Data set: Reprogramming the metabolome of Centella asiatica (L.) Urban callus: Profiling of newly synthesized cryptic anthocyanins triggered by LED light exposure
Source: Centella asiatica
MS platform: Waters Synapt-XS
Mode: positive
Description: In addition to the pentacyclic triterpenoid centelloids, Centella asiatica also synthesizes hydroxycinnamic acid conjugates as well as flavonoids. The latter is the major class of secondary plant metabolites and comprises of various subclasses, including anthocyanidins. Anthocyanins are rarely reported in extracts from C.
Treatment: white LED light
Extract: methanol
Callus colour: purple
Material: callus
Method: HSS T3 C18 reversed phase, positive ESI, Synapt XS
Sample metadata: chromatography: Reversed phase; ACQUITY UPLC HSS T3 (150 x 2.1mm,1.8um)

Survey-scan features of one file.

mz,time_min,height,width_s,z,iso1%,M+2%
937.276,4.53,4.2e2,3,-,-,-
361.189,4.53,2.6e2,5,-,-,-
334.088,4.53,2.4e2,3,-,-,-
322.094,4.53,2.2e2,7,-,-,-
109.038,4.53,2.0e2,2,-,-,-
319.118,4.54,4.0e2,4,-,-,-
335.092,4.54,3.8e2,4,-,-,-
274.093,4.54,2.3e2,2,-,-,-
181.067,4.54,2.2e2,5,-,-,-
471.155,4.54,2.2e2,4,-,-,-
396.144,4.54,2.0e2,4,-,-,-
340.101,4.54,5.3e2,4,1,19,-
928.287,4.54,4.8e2,2,-,-,-
229.129,4.54,3.9e2,5,-,-,-
908.366,4.54,2.3e2,3,-,-,-
359.117,4.54,2.3e2,5,-,-,-
159.044,4.55,5.8e2,15,-,-,-
538.191,4.55,4.6e2,13,-,-,-
266.111,4.55,3.4e2,14,-,-,-
908.330,4.55,3.3e2,2,-,-,-
627.199,4.55,2.1e2,2,-,-,-
214.061,4.55,4.2e2,5,-,-,-
426.240,4.55,2.1e2,6,-,-,-
315.103,4.55,4.9e2,2,-,-,-
247.151,4.55,4.5e2,8,-,-,-
937.296,4.55,4.3e2,5,-,-,-
527.203,4.55,2.5e2,2,-,-,-
616.710,4.55,2.3e2,5,-,-,-
393.112,4.55,2.1e2,3,-,-,-
612.245,4.56,3.6e2,9,-,-,-
375.126,4.56,3.8e2,2,-,-,-
259.104,4.57,6.0e2,8,-,-,-
609.235,4.57,3.4e2,3,-,-,-
426.105,4.57,2.2e2,3,-,-,-
291.117,4.57,2.9e2,4,-,-,-
643.180,4.57,2.5e2,4,-,-,-
616.214,4.57,4.2e2,8,2,40,-
470.153,4.57,4.1e2,4,1,43,-
642.161,4.57,4.0e2,6,1,34,-
471.146,4.57,2.0e2,12,-,-,-
384.184,4.58,3.0e2,11,1,34,-
356.188,4.58,6.9e2,10,-,-,-
443.197,4.58,3.2e2,2,-,-,-
561.243,4.58,2.8e2,2,-,-,-
545.213,4.59,3.6e2,9,-,-,-
657.208,4.59,2.4e2,5,2,47,-
259.066,4.59,2.2e2,6,-,-,-
657.194,4.59,2.4e2,8,-,-,-
334.097,4.60,3.0e2,2,-,-,-
608.727,4.60,6.1e2,2,-,-,-
315.104,4.60,3.6e2,1,-,-,-
616.207,4.60,4.8e2,2,-,-,-
908.344,4.60,3.8e2,4,-,-,-
470.159,4.60,3.6e2,2,-,-,-
612.235,4.60,3.4e2,3,-,-,-
613.229,4.60,2.0e2,8,-,-,-
936.273,4.61,6.6e2,3,-,-,-
463.134,4.61,4.3e2,5,-,-,-
444.175,4.61,2.7e2,2,1,18,-
274.091,4.61,2.1e2,3,-,-,-
358.252,4.61,2.0e2,1,-,-,-
461.666,4.61,3.0e2,16,-,-,-
412.210,4.61,2.2e2,1,-,-,-
482.155,4.61,2.1e2,5,-,-,-
633.172,4.61,2.1e2,7,-,-,-
356.183,4.62,5.9e2,3,-,-,-
443.183,4.62,5.4e2,2,-,-,-
444.120,4.62,4.9e2,1,-,-,-
545.225,4.62,2.9e2,5,-,-,-
291.084,4.62,2.8e2,2,-,-,-
510.144,4.62,2.1e2,1,-,-,-
929.293,4.62,2.2e2,2,-,-,-
643.180,4.62,2.2e2,3,-,-,-
359.126,4.62,2.1e2,5,-,-,-
908.362,4.62,2.8e2,1,1,47,-
617.725,4.63,2.3e2,3,2,83,-
393.117,4.63,2.0e2,2,-,-,-
359.118,4.63,2.2e2,4,-,-,-
617.214,4.63,3.9e2,7,-,-,-
412.220,4.63,2.2e2,10,1,33,-
162.074,4.64,5.8e2,8,-,-,-
443.178,4.64,5.5e2,9,-,-,-
189.061,4.64,4.0e2,2,-,-,-
928.282,4.64,3.9e2,2,-,-,-
507.183,4.64,3.6e2,4,-,-,-
335.090,4.64,3.2e2,2,-,-,-
314.104,4.64,4.7e2,7,-,-,-
590.261,4.64,3.0e2,4,-,-,-
251.090,4.64,2.2e2,8,-,-,-
616.721,4.65,2.5e2,5,-,-,-
235.079,4.65,2.3e2,3,-,-,-
590.241,4.65,2.0e2,3,-,-,-
527.202,4.65,2.0e2,5,-,-,-
928.296,4.65,5.1e2,6,-,-,-
214.065,4.65,3.6e2,2,-,-,-
454.239,4.65,3.5e2,7,1,27,-
453.178,4.65,2.8e2,1,-,-,-
938.320,4.65,2.6e2,2,-,-,-
755.302,4.65,2.3e2,8,-,-,-
523.249,4.65,2.2e2,4,-,-,-
445.132,4.66,2.3e2,2,-,-,-
929.304,4.66,2.7e2,5,-,-,-
393.123,4.66,2.2e2,2,-,-,-
189.057,4.67,5.2e2,2,-,-,-
268.155,4.67,3.6e2,3,-,-,-
616.213,4.67,3.5e2,3,-,-,-
453.175,4.67,3.8e2,4,-,-,-
444.170,4.67,3.1e2,7,-,-,-
908.359,4.67,2.9e2,2,-,-,-
908.324,4.67,2.8e2,5,-,-,-
523.255,4.67,2.0e2,2,-,-,-
616.222,4.67,4.2e2,5,-,-,-
612.240,4.67,3.6e2,5,-,-,-
214.061,4.67,3.2e2,4,-,-,-
469.158,4.67,3.1e2,9,-,-,-
445.124,4.67,2.0e2,2,-,-,-
463.151,4.68,3.6e2,2,-,-,-
928.319,4.68,3.3e2,4,-,-,-
538.208,4.68,2.8e2,2,1,33,-
642.191,4.68,2.5e2,2,-,-,-
435.166,4.68,2.3e2,2,1,36,-
617.723,4.68,2.3e2,1,2,86,-
308.202,4.68,2.1e2,3,-,-,-
189.060,4.68,4.0e2,3,-,-,-
617.714,4.69,2.5e2,6,-,-,-
335.092,4.69,3.0e2,7,-,-,-
334.094,4.70,3.9e2,6,-,-,-
461.671,4.70,3.7e2,1,-,-,-
936.315,4.70,6.1e2,3,-,-,-
356.183,4.70,5.6e2,2,-,-,-
453.188,4.70,2.4e2,2,-,-,-
612.229,4.71,2.8e2,2,-,-,-
616.221,4.71,2.4e2,3,-,-,-
613.217,4.71,2.0e2,4,-,-,-
929.289,4.72,2.3e2,2,-,-,-
643.179,4.73,2.6e2,3,-,-,-
414.270,4.73,2.2e2,3,-,-,-
907.326,4.73,4.8e2,3,-,-,-
280.124,4.73,2.4e2,8,-,-,-
207.069,4.73,2.0e2,3,-,-,-
470.149,4.74,3.0e2,2,-,-,-
389.078,4.74,2.7e2,8,-,-,-
927.308,4.74,4.0e2,3,-,-,-
187.559,4.75,3.0e2,3,-,-,-
464.179,4.75,2.2e2,3,-,-,-
340.183,4.75,3.5e2,3,-,-,-
443.123,4.75,3.7e2,4,-,-,-
224.149,4.76,2.6e2,5,-,-,-
319.121,4.77,2.6e2,3,-,-,-
462.148,4.77,2.1e2,3,-,-,-
242.209,4.77,6.7e2,5,-,-,-
178.067,4.77,4.9e2,3,-,-,-
314.105,4.77,4.4e2,6,-,-,-
907.360,4.78,3.1e2,2,-,-,-
340.192,4.78,3.0e2,7,-,-,-
203.160,4.78,2.4e2,1,-,-,-
642.172,4.79,2.3e2,5,-,-,-
279.154,4.79,2.2e2,3,-,-,-
543.220,4.79,5.5e2,3,1,38,-
314.159,4.79,4.4e2,2,-,-,-
525.202,4.80,2.5e2,2,-,-,-
213.142,4.80,5.0e2,6,-,-,-
642.155,4.80,2.2e2,2,-,-,-
171.165,4.81,2.0e2,3,-,-,-
278.121,4.81,2.4e2,1,-,-,-
208.075,4.81,3.6e2,6,-,-,-
187.559,4.81,2.6e2,6,-,-,-
319.117,4.81,2.6e2,2,-,-,-
201.143,4.82,6.0e2,7,-,-,-
213.144,4.84,5.3e2,4,-,-,-
461.154,4.84,3.0e2,2,1,37,-
280.122,4.86,2.7e2,10,-,-,-
208.077,4.86,2.2e2,1,-,-,-
440.255,4.86,4.3e2,3,1,29,-
497.148,4.86,2.8e2,2,-,-,-
442.171,4.87,2.2e2,4,-,-,-
442.188,4.88,2.3e2,3,-,-,-
461.146,4.88,2.1e2,3,-,-,-
276.196,4.88,2.5e2,3,-,-,-
440.248,4.89,2.8e2,2,-,-,-
176.090,4.89,3.0e2,5,-,-,-
171.168,4.89,2.0e2,3,-,-,-
359.129,4.90,2.2e2,5,-,-,-
242.213,4.90,3.4e2,2,-,-,-
340.186,4.92,2.2e2,4,-,-,-
314.164,4.92,2.6e2,3,-,-,-
224.151,4.94,2.5e2,3,-,-,-
187.140,4.94,2.3e2,5,-,-,-
358.248,4.95,3.0e2,5,-,-,-
361.144,4.96,5.4e2,11,-,-,-
194.134,4.96,2.2e2,1,-,-,-
227.122,4.96,2.0e2,2,-,-,-
398.178,4.97,4.5e2,3,-,-,-
229.144,4.99,2.0e2,1,-,-,-
247.152,5.00,5.5e2,7,-,-,-
308.200,5.00,2.6e2,4,-,-,-
333.095,5.01,2.6e2,1,-,-,-
325.182,5.02,2.9e2,5,-,-,-
229.140,5.03,2.8e2,4,-,-,-
277.121,5.03,2.5e2,4,-,-,-
